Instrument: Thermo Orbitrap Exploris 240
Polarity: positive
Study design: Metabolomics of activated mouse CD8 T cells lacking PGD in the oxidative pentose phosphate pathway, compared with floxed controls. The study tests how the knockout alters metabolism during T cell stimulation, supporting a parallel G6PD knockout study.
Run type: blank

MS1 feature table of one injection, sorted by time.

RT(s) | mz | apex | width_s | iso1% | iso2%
634 | 158.117 | 1.9e4 | 31 | - | -
634 | 212.212 | 1.8e4 | 8 | - | -
634 | 251.222 | 1.7e4 | 17 | - | -
634 | 201.159 | 1.3e4 | 10 | - | -
634 | 144.138 | 9.6e3 | 29 | - | -
634 | 219.104 | 8.7e3 | 19 | - | -
634 | 306.858 | 7.5e3 | 120 | - | -
634 | 301.133 | 7.1e3 | 203 | - | -
634 | 255.111 | 7.1e3 | 29 | - | -
634 | 177.044 | 6.0e3 | 25 | - | -
634 | 262.080 | 5.8e3 | 25 | - | -
634 | 332.206 | 5.3e3 | 23 | - | -
634 | 186.196 | 4.5e3 | 17 | - | -
636 | 196.154 | 5.8e4 | 35 | - | -
636 | 169.169 | 5.8e3 | 58 | - | -
638 | 129.102 | 4.3e3 | 10 | - | -
640 | 285.122 | 1.1e4 | 95 | - | -
640 | 300.216 | 8.6e3 | 172 | - | -
640 | 165.090 | 4.8e3 | 75 | - | -
640 | 172.169 | 4.0e3 | 27 | - | -
640 | 287.117 | 4.0e3 | 27 | - | -
640 | 174.112 | 3.9e3 | 29 | - | -
642 | 239.142 | 2.0e4 | 17 | - | -
642 | 277.107 | 1.1e4 | 10 | - | -
642 | 273.014 | 6.5e3 | 148 | - | -
642 | 166.107 | 6.3e3 | 48 | - | -
642 | 126.127 | 5.5e3 | 60 | - | -
642 | 272.095 | 4.2e3 | 14 | - | -
644 | 157.081 | 2.2e4 | 10 | - | -
644 | 151.011 | 7.7e3 | 48 | - | -
644 | 165.146 | 6.9e3 | 119 | - | -
644 | 217.011 | 5.7e3 | 10 | - | -
644 | 420.832 | 5.7e3 | 128 | - | -
644 | 320.873 | 5.2e3 | 107 | - | -
644 | 141.091 | 4.9e3 | 37 | - | -
644 | 302.910 | 4.8e3 | 64 | - | -
644 | 614.483 | 4.1e3 | 31 | - | -
644 | 226.904 | 3.4e3 | 21 | - | -
646 | 149.013 | 1.8e4 | 33 | - | -
646 | 426.840 | 1.5e4 | 160 | - | -
646 | 251.032 | 8.9e3 | 146 | - | -
646 | 428.895 | 7.4e3 | 137 | - | -
646 | 283.185 | 6.2e3 | 25 | - | -
646 | 269.966 | 4.6e3 | 14 | - | -
646 | 187.224 | 4.1e3 | 15 | - | -
646 | 169.133 | 4.0e3 | 17 | - | -
646 | 189.073 | 3.9e3 | 19 | - | -
646 | 452.394 | 3.9e3 | 31 | - | -
648 | 276.149 | 4.6e3 | 62 | - | -
650 | 195.117 | 2.6e4 | 64 | - | -
650 | 304.899 | 2.5e4 | 146 | - | -
650 | 239.141 | 2.4e4 | 43 | - | -
650 | 328.199 | 4.2e3 | 17 | - | -
650 | 315.253 | 4.1e3 | 27 | - | -
650 | 330.196 | 3.9e3 | 19 | - | -
650 | 423.274 | 3.7e3 | 14 | - | -
651 | 382.876 | 2.4e4 | 193 | - | -
651 | 274.941 | 1.3e4 | 137 | - | -
651 | 424.923 | 8.0e3 | 141 | - | -
651 | 157.079 | 7.6e3 | 31 | - | -
651 | 123.055 | 6.0e3 | 232 | - | -
651 | 203.034 | 5.6e3 | 67 | - | -
651 | 227.200 | 5.1e3 | 33 | - | -
651 | 408.874 | 4.4e3 | 19 | - | -
651 | 303.168 | 4.3e3 | 43 | - | -
651 | 236.064 | 4.2e3 | 44 | - | -
653 | 276.939 | 1.2e4 | 137 | - | -
653 | 151.130 | 5.3e3 | 87 | - | -
653 | 128.957 | 4.8e3 | 39 | - | -
653 | 386.199 | 4.2e3 | 17 | - | -
653 | 202.083 | 4.2e3 | 33 | - | -
655 | 398.850 | 6.9e3 | 122 | - | -
655 | 283.185 | 6.2e3 | 29 | - | -
657 | 342.975 | 1.3e4 | 139 | - | -
657 | 420.952 | 7.9e3 | 141 | - | -
657 | 406.913 | 7.0e3 | 132 | - | -
657 | 206.066 | 5.0e3 | 10 | - | -
657 | 243.971 | 4.1e3 | 10 | - | -
659 | 241.154 | 1.4e4 | 25 | - | -
659 | 131.106 | 4.7e3 | 52 | - | -
659 | 185.116 | 4.7e3 | 27 | - | -
661 | 195.118 | 2.5e4 | 10 | - | -
663 | 187.011 | 5.0e3 | 138 | - | -
663 | 268.969 | 4.5e3 | 50 | - | -
663 | 155.070 | 4.0e3 | 15 | - | -
665 | 144.985 | 1.5e4 | 23 | - | -
665 | 227.656 | 1.0e4 | 21 | - | -
665 | 132.105 | 7.5e3 | 39 | - | -
665 | 368.928 | 5.6e3 | 80 | - | -
665 | 136.021 | 4.6e3 | 17 | - | -
665 | 284.331 | 4.4e3 | 50 | - | -
665 | 159.087 | 4.2e3 | 42 | - | -
665 | 259.190 | 3.7e3 | 12 | - | -
665 | 306.858 | 3.6e3 | 15 | - | -
667 | 144.986 | 6.5e3 | 17 | - | -
667 | 179.162 | 4.8e3 | 69 | - | -
667 | 408.874 | 4.4e3 | 38 | - | -
667 | 223.117 | 4.1e3 | 21 | - | -
669 | 125.071 | 4.7e3 | 46 | - | -
669 | 215.125 | 4.7e3 | 41 | - | -
